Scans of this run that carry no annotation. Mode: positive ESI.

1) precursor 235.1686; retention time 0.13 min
78.9247,15 99.0002,30 130.9842,23
146.9715,12 148.9567,30 154.9063,37
156.9636,12 160.9280,20 177.0366,12
179.0117,64 191.9885,21 193.0546,36
195.9951,14 203.8488,16 216.9885,100

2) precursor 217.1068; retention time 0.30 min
115.1074,9 119.1017,10 129.0006,14
155.0994,86 156.1512,7 157.0647,29
157.9940,24 161.1735,7 172.1125,11
173.0450,100 175.9528,10 182.0368,3
184.8699,3 199.1756,34 207.1306,4

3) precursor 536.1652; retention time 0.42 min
136.0962,6 147.0657,18 149.0448,53
200.0264,5 221.0828,12 241.7735,7
281.0510,100 286.9042,6 299.0623,68
307.1686,6 319.3663,5 326.9655,16
341.0201,14 344.9761,24 359.0354,7
415.0354,17 437.0308,6 509.1590,7
514.0709,6

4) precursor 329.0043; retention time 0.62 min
171.0503,4 175.0409,12 176.9302,6
188.1377,4 193.1390,3 195.0794,3
209.1404,11 215.0801,3 243.0953,3
243.9219,2 244.9675,2 251.0456,40
252.1922,8 253.0385,100 257.1349,3
267.2313,3 273.2265,2 284.9272,4

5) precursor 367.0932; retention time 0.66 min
94.9154,6 117.0869,9 123.0966,11
164.8052,11 179.1569,2 187.0752,2
191.1361,8 223.1992,5 233.2147,13
246.0493,9 260.9701,6 263.1119,5
268.8774,5 283.2522,8 284.2842,4
291.2834,5 307.2358,20 308.9501,100
319.2959,6 322.9158,7 331.3907,6
333.3982,10 340.1440,43 349.0685,31

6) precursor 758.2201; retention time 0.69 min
266.8990,8 281.0719,52 299.0251,19
327.3301,11 341.2075,10 355.1669,3
415.2104,7 429.0712,23 503.1563,100
676.9642,8 714.2053,7 725.3807,18
740.7509,11 749.2034,21

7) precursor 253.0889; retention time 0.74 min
69.0674,7 89.0873,3 111.0504,5
123.1060,5 125.1456,8 127.0275,3
129.0373,5 157.1505,5 159.1168,4
161.0599,6 165.0878,8 169.0973,4
175.0176,7 177.2222,6 179.0630,6
193.1741,7 194.8718,3 197.1336,28
207.2202,39 211.2243,15 235.2131,100
236.0877,29

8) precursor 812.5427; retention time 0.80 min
207.9759,14 457.2795,2 527.4523,3
598.9725,2 605.8370,15 613.7733,5
627.6890,100 664.7739,2 676.2130,6
702.0587,4 724.2348,6 725.7566,32
727.8135,4 749.9545,6 757.1430,2
794.6722,16 795.8066,5

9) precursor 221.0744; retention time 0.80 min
111.0641,6 121.0750,6 137.1596,4
149.1727,21 161.0429,12 168.0680,8
175.0767,8 179.0924,17 180.0177,12
191.2120,16 203.1581,100 204.2316,37

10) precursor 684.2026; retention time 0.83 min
221.2076,10 253.2135,4 267.0551,3
341.1716,26 355.1733,29 359.0363,14
373.1982,3 429.1210,100 430.6993,5
436.3272,6 445.1853,11 446.1713,2
495.9525,3 499.3793,2 577.3965,2
598.9047,6 610.4289,4 648.3715,6
649.6625,4 651.3890,2 657.9335,2
666.6498,10 667.5995,7

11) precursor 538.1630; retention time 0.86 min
281.0465,10 282.0523,7 283.0995,12
300.7890,8 306.7739,3 449.3574,2
482.3473,3 501.4332,5 505.0903,37
506.4764,3 519.8316,9 521.1121,100
521.8071,5

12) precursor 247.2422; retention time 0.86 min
81.0781,4 107.9365,10 121.1103,6
123.0877,14 124.0403,100 135.1252,10
136.0218,7 151.1964,11 175.1989,4
185.2148,5 187.1603,4 201.0991,7
205.2627,2 219.9139,3 229.2469,39
231.1093,5

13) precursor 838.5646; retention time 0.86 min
208.0028,5 300.9596,3 418.2267,10
469.0381,4 507.1708,6 617.6019,7
653.7731,100 671.5650,19 692.5403,6
718.3885,7 751.7694,4 794.6560,9
803.5045,8 820.7926,6

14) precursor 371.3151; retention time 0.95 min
110.9621,9 128.9806,26 132.9430,6
146.9136,33 153.1112,3 161.1823,5
177.2204,2 209.1089,6 217.2204,9
241.2054,43 245.0162,4 259.2413,79
283.0693,4 289.0405,5 297.3564,10
304.3348,3 309.0529,4 311.3703,6
313.2101,9 314.2496,6 325.3590,3
327.1644,8 327.9667,7 329.1785,14
335.2836,6 338.7010,2 353.1588,25
355.1552,100 356.0989,7

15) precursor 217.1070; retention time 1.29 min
89.0662,2 101.0632,6 118.0728,3
119.1079,5 127.0827,5 130.0930,7
141.0458,3 155.1660,52 173.0688,88
173.8491,13 176.1101,2 199.0578,100

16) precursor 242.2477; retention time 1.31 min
140.9582,1 142.1032,1 172.1352,1
224.8972,10 242.2480,100

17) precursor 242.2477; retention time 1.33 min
115.0673,16 135.1225,8 144.1172,5
148.9974,7 154.9551,42 158.0863,25
183.0143,25 197.7654,16 205.2038,37
207.2262,12 212.0378,8 225.1974,100

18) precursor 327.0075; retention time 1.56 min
110.0872,3 163.9974,3 164.9833,2
175.0149,14 201.1710,2 211.0546,6
224.0993,2 225.0730,6 242.8737,4
249.1393,3 250.9699,100 253.1133,3
265.1868,7 266.9097,5 271.2820,7
272.2872,3 296.9722,5 299.8392,2
308.3598,6 309.1519,7 310.1136,11

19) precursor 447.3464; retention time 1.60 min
85.0420,8 99.0990,23 128.9215,2
141.1173,47 186.9458,3 204.0580,2
275.1091,3 285.6859,3 289.1947,73
307.1679,30 340.9972,2 343.0058,5
348.9805,4 351.1529,5 362.8736,2
383.8587,2 386.7716,7 402.2728,14
403.0205,14 407.0817,3 410.9498,3
418.1271,3 419.0638,3 429.0593,21
430.2655,8 431.1299,100

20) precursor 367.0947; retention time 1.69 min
117.0837,8 137.0809,2 185.1531,2
191.2344,3 206.9728,6 233.2962,3
235.2643,10 247.1108,2 248.9863,11
250.9977,3 268.9662,11 273.2038,4
282.2375,6 294.9352,3 303.8835,6
307.9331,22 309.1172,100 322.9343,13
331.1796,20 340.2518,17 344.9658,14
349.4036,51

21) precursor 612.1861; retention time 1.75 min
221.1236,20 222.1015,13 281.1536,18
282.1540,4 299.1327,18 307.8710,8
347.9572,6 355.2014,92 356.1237,40
357.1358,100 372.0700,9 415.1048,14
416.0773,10 494.1072,6 497.3784,3
515.5872,13 517.1376,14 525.2209,14
527.0172,16 535.8292,6 542.1002,10
550.0500,5 551.8724,19 563.3438,12
570.2366,15 579.1304,28 594.3201,16
595.2275,64 600.1438,8

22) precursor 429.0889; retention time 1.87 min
163.9612,9 187.1778,2 209.0034,11
259.2648,8 270.1880,3 271.2660,12
286.9794,5 289.2615,4 306.8152,4
312.1164,2 316.3426,3 318.9922,83
340.2217,10 340.9862,100 341.8723,6
343.1115,3 347.0763,10 359.1080,13
363.1177,5 365.3405,6 367.8520,4
369.2106,5 371.0777,2 373.1901,6
380.6610,2 385.1502,5 385.9927,8
387.0218,3 387.8930,3 399.1514,3
402.2111,5 411.1151,5 412.1431,13

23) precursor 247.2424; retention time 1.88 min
67.0146,5 84.0886,6 95.1266,4
108.0349,6 112.9810,4 123.0246,6
124.0529,100 128.9118,7 132.9828,10
149.1938,19 163.1543,27 173.1624,8
177.1446,4 184.9108,9 191.2242,16
204.0915,11 205.1986,23 206.1078,8
219.2019,31 228.2578,5 229.2414,36
230.1008,6

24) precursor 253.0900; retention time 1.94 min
58.9569,8 97.0966,13 98.9496,8
113.0404,3 123.0096,5 128.8724,3
130.9714,2 138.1745,3 153.1569,5
168.0801,4 171.1562,6 175.1171,15
180.9662,3 183.1696,7 189.0245,9
192.9796,9 195.1856,11 197.1181,8
207.1143,11 211.0237,5 217.2008,18
225.1646,22 235.1656,100 236.1123,5

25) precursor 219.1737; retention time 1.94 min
129.1415,3 141.0001,5 144.9272,6
157.1901,2 158.9053,4 166.8209,3
219.1741,100

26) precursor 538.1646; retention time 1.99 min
247.2514,3 281.1881,20 283.0139,18
301.1436,4 339.2632,4 447.4447,2
478.0411,2 502.6616,3 505.1451,57
520.0718,4 521.2307,100 522.2969,4

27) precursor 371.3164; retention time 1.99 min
100.9187,7 110.9391,15 129.0008,38
133.1159,2 139.1085,5 146.1612,7
147.0824,33 147.8279,4 177.0740,11
183.0287,7 239.1891,7 241.1042,19
244.9619,22 259.2531,92 269.2598,8
272.1906,6 286.8203,10 288.9138,11
310.0152,7 311.2845,7 313.2624,7
319.2729,5 327.3434,7 329.1987,24
330.0211,5 330.9806,6 337.2946,5
339.1397,10 343.0687,3 353.3982,50
354.4109,12 355.1850,100

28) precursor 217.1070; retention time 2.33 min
110.9903,6 136.9062,18 154.9800,31
157.9714,20 161.0132,17 162.0070,7
173.1586,75 199.0587,100

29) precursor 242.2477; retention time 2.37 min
108.0217,50 143.0123,17 179.0664,5
180.1927,22 182.0295,33 184.1343,14
187.7804,39 206.1811,22 207.0374,18
224.1818,51 225.0549,100

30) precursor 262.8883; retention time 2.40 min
100.0241,3 128.9536,5 132.0115,2
142.9389,17 153.9814,2 164.9207,70
238.0982,2 242.2119,3 244.8943,4
244.9624,2 245.2271,3 260.0042,2
262.8881,100

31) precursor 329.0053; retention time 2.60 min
98.9091,6 175.0875,4 177.0013,8
209.1607,8 231.0345,6 245.1128,4
251.0474,44 252.1342,6 253.0283,100
259.3105,3 297.2353,10 311.1590,13

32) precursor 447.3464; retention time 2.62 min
85.0856,27 98.9602,28 123.0608,6
127.1313,3 141.0778,92 149.0383,4
150.0931,9 205.1860,3 210.1219,3
280.2648,3 287.7294,3 289.1970,100
295.1284,3 307.1829,61 326.3111,5
333.3129,6 347.1438,3 348.9109,6
365.0282,9 369.2586,4 386.0685,3
387.2018,3 388.3316,8 393.7736,7
402.9580,6 405.3240,6 425.7457,2
429.0521,24 430.2192,50 431.2104,94
432.0428,22 439.3370,10

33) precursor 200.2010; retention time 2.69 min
109.0831,10 119.0688,11 129.1512,8
141.9979,14 144.0650,4 147.1859,8
154.0384,15 159.2011,5 160.0103,15
172.1289,13 182.1604,100 183.1355,87

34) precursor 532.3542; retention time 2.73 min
319.1093,4 375.1720,100 431.2343,88
487.2971,33 532.3551,6

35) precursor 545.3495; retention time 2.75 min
192.0828,20 216.9930,3 225.1797,3
228.1509,3 231.0944,6 283.2161,4
351.1623,4 367.1378,3 373.8498,3
379.3063,3 381.8751,6 385.2859,4
395.3475,6 406.8350,7 437.6826,4
439.3350,4 446.9875,5 467.5074,5
471.1224,3 477.9196,4 481.1248,5
483.4536,6 488.4816,4 499.1639,4
500.5410,5 501.5220,4 509.4095,11
510.1355,7 515.3481,3 517.4929,4
526.4513,3 527.4139,100 528.4478,27
533.6594,12 536.1580,17 536.9986,13

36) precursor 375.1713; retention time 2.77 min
263.0468,46 319.1092,100 375.1721,59

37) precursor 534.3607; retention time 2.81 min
93.9782,2 137.8856,2 179.0364,2
218.2475,2 219.9833,2 263.0263,3
296.0560,2 321.1137,2 375.1725,17
376.1749,72 377.1777,95 431.2320,3
432.2374,39 433.2407,100 469.6943,2
488.3016,5 489.3030,45 534.3623,11

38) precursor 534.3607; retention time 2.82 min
431.2999,4 432.2537,17 433.2469,21
487.4703,6 488.3625,60 489.3075,100

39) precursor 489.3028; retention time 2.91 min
319.1113,2 320.1126,6 321.1149,8
375.1721,11 376.1750,60 377.1778,100
432.2376,8 433.2405,33

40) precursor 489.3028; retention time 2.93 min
376.2857,7 377.2520,11 431.4984,4
432.3551,33 433.3084,100 471.4643,3

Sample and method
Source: Homo sapiens
Instrument: LTQ Orbitrap Velos
Preparation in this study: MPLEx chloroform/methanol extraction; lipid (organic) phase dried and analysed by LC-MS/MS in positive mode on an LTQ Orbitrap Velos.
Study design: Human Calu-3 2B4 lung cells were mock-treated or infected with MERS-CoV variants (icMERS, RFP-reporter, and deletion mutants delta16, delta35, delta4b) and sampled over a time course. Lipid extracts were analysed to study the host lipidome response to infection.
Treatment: MERS-CoV delta4b mutant infection
Time: 18 hours
Method: lipidomics, positive mode
Material: Calu-3 2B4 cells
Study: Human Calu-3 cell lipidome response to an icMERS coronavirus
